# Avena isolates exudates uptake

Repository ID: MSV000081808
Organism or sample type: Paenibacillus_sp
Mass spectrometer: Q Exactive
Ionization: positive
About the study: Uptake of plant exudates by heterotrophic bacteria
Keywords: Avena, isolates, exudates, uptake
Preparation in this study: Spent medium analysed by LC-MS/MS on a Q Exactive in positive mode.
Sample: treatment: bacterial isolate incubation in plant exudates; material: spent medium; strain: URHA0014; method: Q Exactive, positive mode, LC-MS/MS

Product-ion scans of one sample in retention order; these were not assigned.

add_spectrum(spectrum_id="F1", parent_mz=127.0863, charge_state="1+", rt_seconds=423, mass_to_charge=[127.0870, 110.0803, 109.0766, 100.0758, 88.8894, 84.0452, 82.0660, 82.0297, 70.0661], ab=[100, 2, 96, 2, 2, 3, 9, 2, 38])

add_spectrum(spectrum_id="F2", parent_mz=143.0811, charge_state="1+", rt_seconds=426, mass_to_charge=[143.0818, 137.9723, 125.1080, 125.0713, 119.9613, 119.0743, 95.0611, 84.0817, 83.0864, 83.0611, 81.0456, 70.0661, 62.0609, 60.0454], ab=[100, 5, 8, 97, 5, 5, 48, 5, 4, 8, 66, 7, 9, 6])

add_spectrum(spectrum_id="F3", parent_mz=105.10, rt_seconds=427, mass_to_charge=[61.0852, 60.0818, 58.0662], ab=[8, 100, 9])

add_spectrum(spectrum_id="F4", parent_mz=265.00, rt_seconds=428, mass_to_charge=[265.0035, 256.0038, 242.0098, 241.9879, 223.9775, 140.1756, 114.9201, 111.9842, 67.0725], ab=[74, 27, 8, 100, 41, 4, 4, 4, 4])

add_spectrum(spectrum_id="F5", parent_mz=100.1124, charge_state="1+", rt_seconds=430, mass_to_charge=[100.1127, 84.0896, 83.0863, 59.0613, 59.0501, 55.0553], ab=[26, 5, 100, 3, 8, 40])

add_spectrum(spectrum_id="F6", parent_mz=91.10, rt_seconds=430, mass_to_charge=[73.0850, 72.0817, 70.0661], ab=[10, 100, 7])

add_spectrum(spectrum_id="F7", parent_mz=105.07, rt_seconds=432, mass_to_charge=[61.0851, 60.0818, 58.0661], ab=[10, 100, 9])

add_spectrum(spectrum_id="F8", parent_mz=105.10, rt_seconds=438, mass_to_charge=[61.0852, 60.0818, 58.0661], ab=[7, 100, 9])

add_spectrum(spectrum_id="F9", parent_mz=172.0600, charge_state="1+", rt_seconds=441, mass_to_charge=[172.0608, 154.0503, 144.0661, 128.0346, 126.0554, 110.0606, 100.0763, 100.0399, 98.0610, 89.0716, 84.0452, 82.0661, 82.0296, 72.0453], ab=[62, 28, 7, 48, 100, 7, 6, 15, 10, 29, 11, 14, 16, 20])

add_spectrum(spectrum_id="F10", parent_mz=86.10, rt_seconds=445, mass_to_charge=[86.0972, 71.0739, 69.0344, 53.0032], ab=[100, 9, 12, 47])

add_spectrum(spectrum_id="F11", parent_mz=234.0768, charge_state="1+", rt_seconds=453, mass_to_charge=[234.0771, 227.8368, 212.8301, 144.9932, 120.0662, 112.0739, 85.9214, 66.0192, 53.0652], ab=[55, 6, 7, 100, 27, 36, 7, 5, 5])

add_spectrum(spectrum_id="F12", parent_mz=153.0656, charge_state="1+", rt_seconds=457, mass_to_charge=[153.0663, 127.0009, 111.0812, 59.0739, 58.0661], ab=[100, 2, 2, 8, 6])

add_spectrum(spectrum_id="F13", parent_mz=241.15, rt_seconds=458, mass_to_charge=[221.2641, 112.0375, 60.0454, 55.8976], ab=[16, 100, 77, 13])

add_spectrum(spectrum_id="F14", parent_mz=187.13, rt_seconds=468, mass_to_charge=[187.1266, 88.0224, 86.1122, 83.0863, 57.0655], ab=[66, 100, 3, 18, 2])

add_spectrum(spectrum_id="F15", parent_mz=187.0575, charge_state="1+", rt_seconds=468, mass_to_charge=[187.0582, 144.1385, 142.0690, 105.0490, 88.0224, 83.0864], ab=[100, 2, 1, 1, 41, 5])

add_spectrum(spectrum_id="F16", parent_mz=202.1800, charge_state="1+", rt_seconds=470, mass_to_charge=[202.1806, 112.9175, 102.0920, 62.0610], ab=[100, 2, 28, 13])

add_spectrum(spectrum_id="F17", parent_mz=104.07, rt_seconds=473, mass_to_charge=[104.0717, 60.0818, 58.0662], ab=[10, 100, 62])

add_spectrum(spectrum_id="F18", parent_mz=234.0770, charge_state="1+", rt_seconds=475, mass_to_charge=[234.0775, 144.9934, 112.0743, 93.9616, 81.0544], ab=[65, 100, 33, 4, 5])

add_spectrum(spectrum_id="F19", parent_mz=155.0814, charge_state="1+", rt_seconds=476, mass_to_charge=[155.0820, 149.9724, 138.0747, 137.0714, 109.0769, 95.0611, 70.0660, 58.0663], ab=[66, 3, 3, 100, 13, 59, 2, 5])

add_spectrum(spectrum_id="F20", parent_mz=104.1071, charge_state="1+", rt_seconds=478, mass_to_charge=[104.1077, 60.0818, 59.0695, 58.0662], ab=[100, 17, 1, 55])

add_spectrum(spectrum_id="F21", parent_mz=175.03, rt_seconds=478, mass_to_charge=[175.0275, 157.0169, 129.1052, 129.0220, 128.1011, 98.9849], ab=[40, 28, 100, 11, 9, 6])

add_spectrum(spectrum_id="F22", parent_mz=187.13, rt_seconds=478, mass_to_charge=[187.1266, 144.1386, 130.9387, 104.9928, 101.0599, 88.0224, 83.0864, 82.9149, 60.0819, 58.0669], ab=[59, 43, 3, 4, 2, 100, 13, 2, 5, 2])

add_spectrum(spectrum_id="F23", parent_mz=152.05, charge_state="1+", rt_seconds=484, mass_to_charge=[152.0473, 135.0559, 71.9784, 66.0584, 59.0740, 58.0662], ab=[100, 30, 3, 4, 35, 23])

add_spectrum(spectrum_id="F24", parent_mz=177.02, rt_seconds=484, mass_to_charge=[177.0240, 159.0140, 149.0234, 131.0190, 129.1051, 98.9849, 88.0224], ab=[17, 11, 11, 5, 100, 3, 7])

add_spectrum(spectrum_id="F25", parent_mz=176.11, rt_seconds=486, mass_to_charge=[159.0139, 157.0166, 149.0240, 140.0797, 129.1051, 129.0218, 98.9848], ab=[6, 9, 3, 4, 100, 4, 3])

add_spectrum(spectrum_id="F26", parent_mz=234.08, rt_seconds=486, mass_to_charge=[234.0773, 144.9933, 112.0740, 81.0075, 65.9238], ab=[59, 100, 30, 3, 3])

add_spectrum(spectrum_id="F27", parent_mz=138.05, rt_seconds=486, mass_to_charge=[110.0605, 95.0608, 94.0654], ab=[100, 16, 12])

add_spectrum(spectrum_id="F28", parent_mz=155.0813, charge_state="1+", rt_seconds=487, mass_to_charge=[155.0818, 138.0745, 137.0713, 95.0612], ab=[77, 2, 100, 47])

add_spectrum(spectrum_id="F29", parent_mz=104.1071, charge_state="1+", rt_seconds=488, mass_to_charge=[104.1077, 60.0818, 59.0696, 58.0662], ab=[100, 18, 1, 28])

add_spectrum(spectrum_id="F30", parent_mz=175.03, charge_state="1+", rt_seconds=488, mass_to_charge=[175.0274, 157.0168, 156.0661, 153.1731, 140.0799, 129.1051, 129.0219, 128.1015, 128.0711, 98.9849], ab=[100, 80, 4, 2, 2, 79, 31, 8, 3, 14])

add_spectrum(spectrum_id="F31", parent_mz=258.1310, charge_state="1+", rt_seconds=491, mass_to_charge=[258.1320, 171.0632, 155.0681, 123.1170, 58.0662], ab=[72, 100, 45, 19, 51])

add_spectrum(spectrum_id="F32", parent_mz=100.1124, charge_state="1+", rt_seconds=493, mass_to_charge=[100.1128, 84.0897, 83.0864, 59.0614, 55.0553], ab=[25, 5, 100, 13, 43])

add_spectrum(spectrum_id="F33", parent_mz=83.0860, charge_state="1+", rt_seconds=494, mass_to_charge=[83.0864, 55.0553, 53.0397, 53.0032], ab=[14, 100, 4, 7])

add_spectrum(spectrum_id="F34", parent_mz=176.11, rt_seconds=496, mass_to_charge=[159.0140, 157.0164, 149.0236, 140.0794, 129.1051, 129.0221, 98.9849], ab=[10, 17, 14, 3, 100, 8, 3])

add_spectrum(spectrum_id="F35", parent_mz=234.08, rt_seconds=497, mass_to_charge=[234.0774, 194.5707, 144.9934, 112.0740, 81.7287, 64.8450, 57.1822], ab=[59, 3, 100, 23, 3, 3, 3])

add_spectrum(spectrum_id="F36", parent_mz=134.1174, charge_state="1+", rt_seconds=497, mass_to_charge=[134.1180, 116.1076, 103.8883, 98.0972, 94.1166, 93.8873, 90.0921, 88.0227, 74.0609, 73.0657, 72.0817, 70.0660, 56.0505], ab=[62, 31, 2, 100, 3, 2, 2, 2, 2, 2, 5, 3, 2])

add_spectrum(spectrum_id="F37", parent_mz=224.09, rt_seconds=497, mass_to_charge=[224.0920, 206.0813, 161.0603, 101.1256, 92.9191, 82.1115, 79.9571], ab=[100, 12, 25, 6, 6, 6, 5])

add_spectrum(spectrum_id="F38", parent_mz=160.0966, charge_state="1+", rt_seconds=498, mass_to_charge=[160.0972, 142.0866, 118.9677, 115.0956, 114.0919, 114.0557, 70.0661], ab=[100, 8, 2, 1, 52, 2, 34])

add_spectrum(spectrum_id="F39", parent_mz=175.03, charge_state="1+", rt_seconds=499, mass_to_charge=[175.0275, 157.0167, 129.1051, 129.0220, 98.9847, 77.1122, 72.0815], ab=[100, 88, 67, 34, 25, 3, 6])

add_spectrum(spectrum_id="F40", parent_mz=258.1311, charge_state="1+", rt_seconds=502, mass_to_charge=[258.1318, 214.1935, 171.0633, 155.0686, 150.0125, 79.1063, 69.9527, 58.0662], ab=[79, 3, 100, 45, 2, 2, 2, 4])

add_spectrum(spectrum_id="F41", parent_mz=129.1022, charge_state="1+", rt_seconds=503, mass_to_charge=[129.1030, 112.0874, 112.0761, 111.0922, 111.0810, 98.0721, 84.0816, 84.0452, 72.0817, 71.0501, 70.0661, 57.0707, 56.0507, 55.0552], ab=[100, 3, 9, 7, 5, 29, 28, 7, 2, 14, 17, 2, 2, 3])

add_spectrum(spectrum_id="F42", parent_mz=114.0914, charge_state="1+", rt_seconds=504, mass_to_charge=[114.0920, 97.0765, 97.0652, 97.0483, 96.0816, 96.0454, 95.0613, 86.0608, 79.0552, 71.0693, 71.0613, 70.0660, 69.0710, 69.0344], ab=[100, 3, 2, 1, 5, 1, 2, 1, 6, 1, 1, 6, 5, 2])

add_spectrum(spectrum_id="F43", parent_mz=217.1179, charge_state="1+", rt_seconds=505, mass_to_charge=[185.0928, 173.0815, 155.0708, 111.0448, 98.0972, 81.0706, 71.0500], ab=[100, 90, 32, 42, 46, 40, 46])

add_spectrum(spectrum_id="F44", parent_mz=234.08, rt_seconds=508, mass_to_charge=[234.0770, 219.8558, 144.9935, 112.0737, 97.9414], ab=[64, 4, 100, 27, 4])

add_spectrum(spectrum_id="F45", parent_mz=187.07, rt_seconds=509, mass_to_charge=[187.0717, 170.0605, 169.0979, 169.0615, 151.0883, 146.0602, 144.0816, 143.0085, 105.0485, 104.9930, 97.0156, 88.0224, 83.0864, 71.0031], ab=[85, 3, 4, 5, 3, 30, 4, 4, 3, 12, 2, 100, 13, 3])

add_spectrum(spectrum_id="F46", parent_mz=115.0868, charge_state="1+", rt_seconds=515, mass_to_charge=[115.0872, 98.0608, 97.0768, 88.0765, 70.0661], ab=[100, 21, 10, 4, 75])

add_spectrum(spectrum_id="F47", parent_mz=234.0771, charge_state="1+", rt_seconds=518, mass_to_charge=[234.0775, 144.9934, 139.8832, 133.1324, 112.0739, 95.9853, 88.0226, 66.8989], ab=[61, 100, 3, 3, 34, 3, 3, 3])

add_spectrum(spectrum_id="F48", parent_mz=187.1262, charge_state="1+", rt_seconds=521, mass_to_charge=[187.1262, 146.0604, 130.9391, 105.0474, 104.9928, 88.0224, 83.0862], ab=[37, 32, 4, 2, 3, 100, 12])

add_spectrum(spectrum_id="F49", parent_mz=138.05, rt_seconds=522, mass_to_charge=[79.1441, 69.0094, 55.0355, 54.8258, 51.2005], ab=[24, 100, 20, 20, 19])

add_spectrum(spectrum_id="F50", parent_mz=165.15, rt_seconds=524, mass_to_charge=[165.1538, 160.0460, 148.1274, 143.0361, 142.0354, 137.0299, 133.1274, 124.0251, 120.0206, 119.0195, 101.0093, 89.1099, 88.1067, 87.1006], ab=[8, 9, 61, 8, 67, 6, 3, 7, 2, 28, 5, 2, 100, 2])

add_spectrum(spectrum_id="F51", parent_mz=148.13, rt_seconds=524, mass_to_charge=[148.1274, 121.0290, 93.0345, 89.1097, 88.1067, 88.0766, 65.0396], ab=[47, 28, 2, 4, 100, 7, 4])

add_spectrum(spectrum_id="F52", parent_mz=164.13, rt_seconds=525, mass_to_charge=[164.1286, 160.0457, 148.1274, 142.0354, 140.9525, 137.0300, 124.0251, 120.1022, 119.0195, 105.0342, 102.0920, 101.0092, 88.1067, 87.1005], ab=[100, 12, 48, 71, 2, 5, 6, 13, 29, 2, 9, 6, 77, 3])

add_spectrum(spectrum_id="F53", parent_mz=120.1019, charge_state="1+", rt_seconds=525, mass_to_charge=[120.1024, 102.0921, 102.0557, 95.0137, 71.0148, 65.0066, 60.0454, 58.0662, 57.0346], ab=[100, 53, 3, 2, 2, 4, 25, 2, 2])

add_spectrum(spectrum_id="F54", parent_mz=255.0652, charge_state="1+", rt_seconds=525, mass_to_charge=[232.0498, 215.0419, 214.0392, 195.1138, 116.9865, 98.9848, 98.9760, 70.0660], ab=[38, 4, 100, 10, 4, 4, 12, 20])

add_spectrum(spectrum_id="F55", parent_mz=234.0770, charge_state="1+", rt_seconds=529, mass_to_charge=[234.0777, 145.9972, 144.9934, 112.0740, 72.0970, 52.9531], ab=[70, 3, 100, 36, 2, 2])

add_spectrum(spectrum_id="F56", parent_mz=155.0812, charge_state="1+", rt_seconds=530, mass_to_charge=[155.0816, 149.9722, 138.0740, 137.0713, 131.9619, 109.0765, 103.8729, 96.0641, 95.0611, 58.0663], ab=[51, 13, 3, 100, 13, 5, 2, 3, 62, 4])

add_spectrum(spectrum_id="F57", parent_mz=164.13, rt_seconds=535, mass_to_charge=[164.1286, 160.0459, 148.1270, 142.0352, 137.0300, 124.0248, 120.1027, 119.9790, 119.0194, 105.0342, 102.0919, 101.0091, 88.1066, 58.0660], ab=[100, 11, 5, 88, 10, 11, 13, 2, 38, 2, 5, 7, 11, 2])

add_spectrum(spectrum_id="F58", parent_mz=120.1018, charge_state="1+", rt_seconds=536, mass_to_charge=[120.1024, 102.0920, 102.0559, 76.0764, 73.0849, 72.0818, 70.0759, 65.0065, 60.0818, 60.0454, 59.0738, 58.0662, 57.0345], ab=[100, 59, 2, 7, 3, 1, 1, 11, 2, 19, 2, 30, 9])

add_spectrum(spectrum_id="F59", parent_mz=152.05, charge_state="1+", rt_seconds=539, mass_to_charge=[152.0476, 134.0599, 80.0862, 59.0741, 58.0662], ab=[100, 4, 4, 39, 27])

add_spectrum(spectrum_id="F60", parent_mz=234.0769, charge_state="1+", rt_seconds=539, mass_to_charge=[234.0775, 218.2208, 144.9932, 112.0739], ab=[63, 4, 100, 24])

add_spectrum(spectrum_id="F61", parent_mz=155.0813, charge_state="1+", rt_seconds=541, mass_to_charge=[155.0818, 149.9722, 138.0749, 137.0714, 131.9619, 109.0769, 95.0611], ab=[40, 6, 6, 100, 6, 5, 63])

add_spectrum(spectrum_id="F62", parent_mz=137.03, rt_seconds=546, mass_to_charge=[120.0448, 119.0165, 95.0611, 73.0294, 65.0066, 55.0189], ab=[74, 41, 26, 100, 39, 78])

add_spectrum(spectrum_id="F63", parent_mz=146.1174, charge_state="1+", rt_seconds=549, mass_to_charge=[146.1179, 128.1073, 123.9651, 121.9665, 101.0604, 88.0396, 86.0610, 84.0816, 83.0500, 70.0666, 55.0552], ab=[100, 25, 14, 4, 65, 3, 3, 16, 5, 2, 9])

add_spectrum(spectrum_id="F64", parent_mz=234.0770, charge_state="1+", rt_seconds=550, mass_to_charge=[234.0775, 209.0695, 158.0152, 144.9934, 112.0737], ab=[61, 4, 4, 100, 31])

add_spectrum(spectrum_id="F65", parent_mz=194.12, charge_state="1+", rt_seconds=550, mass_to_charge=[194.1184, 135.0445, 89.0605, 58.0661], ab=[100, 40, 32, 11])

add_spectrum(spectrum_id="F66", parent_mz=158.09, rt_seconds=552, mass_to_charge=[158.0928, 152.9694, 148.9619, 134.9969, 134.9586, 131.9958, 116.9862, 116.9725, 112.0875, 98.9761, 95.0113, 75.9464, 70.0660, 57.9360], ab=[100, 24, 11, 17, 5, 7, 26, 71, 29, 29, 3, 3, 14, 5])

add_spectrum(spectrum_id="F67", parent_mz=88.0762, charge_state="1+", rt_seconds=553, mass_to_charge=[88.0765, 72.0817, 72.0454, 70.0661], ab=[100, 21, 4, 32])

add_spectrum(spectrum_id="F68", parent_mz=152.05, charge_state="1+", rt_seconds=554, mass_to_charge=[152.0474, 59.0739, 58.0662], ab=[100, 27, 28])

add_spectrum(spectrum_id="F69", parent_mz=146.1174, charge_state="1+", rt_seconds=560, mass_to_charge=[146.1180, 128.1075, 102.0639, 101.0604, 84.0816, 83.0500, 59.0503, 55.0553], ab=[100, 21, 1, 62, 15, 7, 2, 14])

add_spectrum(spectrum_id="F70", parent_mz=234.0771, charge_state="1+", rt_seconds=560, mass_to_charge=[234.0777, 230.9595, 181.1299, 144.9933, 112.0739], ab=[78, 3, 3, 100, 24])

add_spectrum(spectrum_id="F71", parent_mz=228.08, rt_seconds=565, mass_to_charge=[135.9579, 123.9279, 114.9618, 70.0660, 69.9526, 69.0710, 60.0456], ab=[73, 82, 100, 64, 59, 62, 63])

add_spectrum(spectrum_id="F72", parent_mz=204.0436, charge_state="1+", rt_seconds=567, mass_to_charge=[204.0442, 163.9692, 158.0387, 149.0238, 129.0927, 101.0175, 100.0765, 57.0709], ab=[34, 3, 4, 48, 2, 100, 10, 2])

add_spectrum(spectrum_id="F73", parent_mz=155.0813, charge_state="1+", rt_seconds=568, mass_to_charge=[155.0818, 149.9723, 138.0750, 137.0713, 131.9618, 109.0765, 103.9155, 95.0611, 80.0100, 58.0662], ab=[50, 11, 6, 100, 6, 3, 3, 56, 3, 3])

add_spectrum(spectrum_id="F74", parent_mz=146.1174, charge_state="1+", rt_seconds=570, mass_to_charge=[146.1180, 128.1075, 123.9649, 101.0604, 84.0817, 83.0500, 59.0502, 55.0553], ab=[100, 21, 6, 64, 12, 9, 2, 16])

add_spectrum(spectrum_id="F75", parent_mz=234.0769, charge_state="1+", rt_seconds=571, mass_to_charge=[234.0777, 144.9934, 112.0740, 88.0224], ab=[60, 100, 23, 2])

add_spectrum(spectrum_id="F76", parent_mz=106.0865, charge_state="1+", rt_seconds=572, mass_to_charge=[106.0869, 88.0765, 71.0695, 70.0661], ab=[79, 100, 3, 90])

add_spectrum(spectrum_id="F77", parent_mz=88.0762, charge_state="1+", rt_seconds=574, mass_to_charge=[88.0765, 72.0818, 72.0453, 70.0661], ab=[100, 20, 4, 37])

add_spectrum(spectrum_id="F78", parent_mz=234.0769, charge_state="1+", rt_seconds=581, mass_to_charge=[234.0773, 204.8156, 144.9933, 112.0737, 102.8706], ab=[71, 2, 100, 33, 2])

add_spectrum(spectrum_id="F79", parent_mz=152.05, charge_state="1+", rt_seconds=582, mass_to_charge=[152.0477, 134.0602, 97.0784, 72.0770, 59.0741, 58.0662], ab=[100, 5, 3, 3, 24, 21])

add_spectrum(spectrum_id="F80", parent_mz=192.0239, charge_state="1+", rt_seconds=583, mass_to_charge=[192.0247, 162.0141, 156.8150, 110.0365, 62.9827], ab=[50, 100, 6, 6, 11])

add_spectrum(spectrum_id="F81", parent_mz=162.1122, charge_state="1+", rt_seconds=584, mass_to_charge=[162.1128, 126.0552, 105.0342, 103.0952, 103.0396, 102.0920, 90.0557, 85.0291, 84.0814, 73.0657, 72.0454, 60.0818, 55.0553], ab=[100, 2, 1, 1, 16, 29, 13, 3, 5, 8, 1, 15, 4])

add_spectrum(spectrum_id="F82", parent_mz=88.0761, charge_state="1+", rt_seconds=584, mass_to_charge=[88.0764, 72.0817, 72.0452, 70.0661], ab=[100, 14, 4, 32])

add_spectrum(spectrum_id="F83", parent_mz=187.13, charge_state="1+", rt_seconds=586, mass_to_charge=[187.1266, 130.9388, 109.0574, 104.9928, 88.0224, 83.0864, 70.0662, 62.9471], ab=[55, 3, 3, 3, 100, 14, 4, 2])

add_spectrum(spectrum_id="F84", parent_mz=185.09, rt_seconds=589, mass_to_charge=[185.0927, 167.0818, 149.0712, 98.8986, 82.9042, 52.0541, 50.9535], ab=[100, 38, 15, 2, 2, 2, 2])

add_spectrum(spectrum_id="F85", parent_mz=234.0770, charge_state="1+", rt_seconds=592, mass_to_charge=[234.0776, 144.9934, 118.0868, 112.0740], ab=[63, 100, 2, 30])

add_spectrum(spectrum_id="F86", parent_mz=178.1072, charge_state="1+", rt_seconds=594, mass_to_charge=[178.1078, 132.1023, 114.0921, 88.0763, 88.0225, 74.0610], ab=[83, 100, 13, 8, 9, 5])

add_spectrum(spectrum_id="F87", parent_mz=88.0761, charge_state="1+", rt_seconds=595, mass_to_charge=[88.0765, 72.0817, 72.0453, 70.0661], ab=[100, 18, 6, 37])

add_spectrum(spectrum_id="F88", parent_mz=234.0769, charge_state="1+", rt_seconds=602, mass_to_charge=[234.0771, 144.9933, 112.0738], ab=[55, 100, 32])

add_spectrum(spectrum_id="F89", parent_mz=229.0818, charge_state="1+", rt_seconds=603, mass_to_charge=[229.0826, 211.0719, 112.0881, 97.0476, 90.8961], ab=[100, 57, 5, 4, 5])

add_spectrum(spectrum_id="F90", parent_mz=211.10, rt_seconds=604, mass_to_charge=[194.0418, 167.0885, 166.0844, 90.0924], ab=[6, 5, 100, 9])

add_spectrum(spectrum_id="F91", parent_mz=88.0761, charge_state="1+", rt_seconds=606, mass_to_charge=[88.0765, 72.0817, 72.0453, 70.0661], ab=[100, 19, 4, 36])
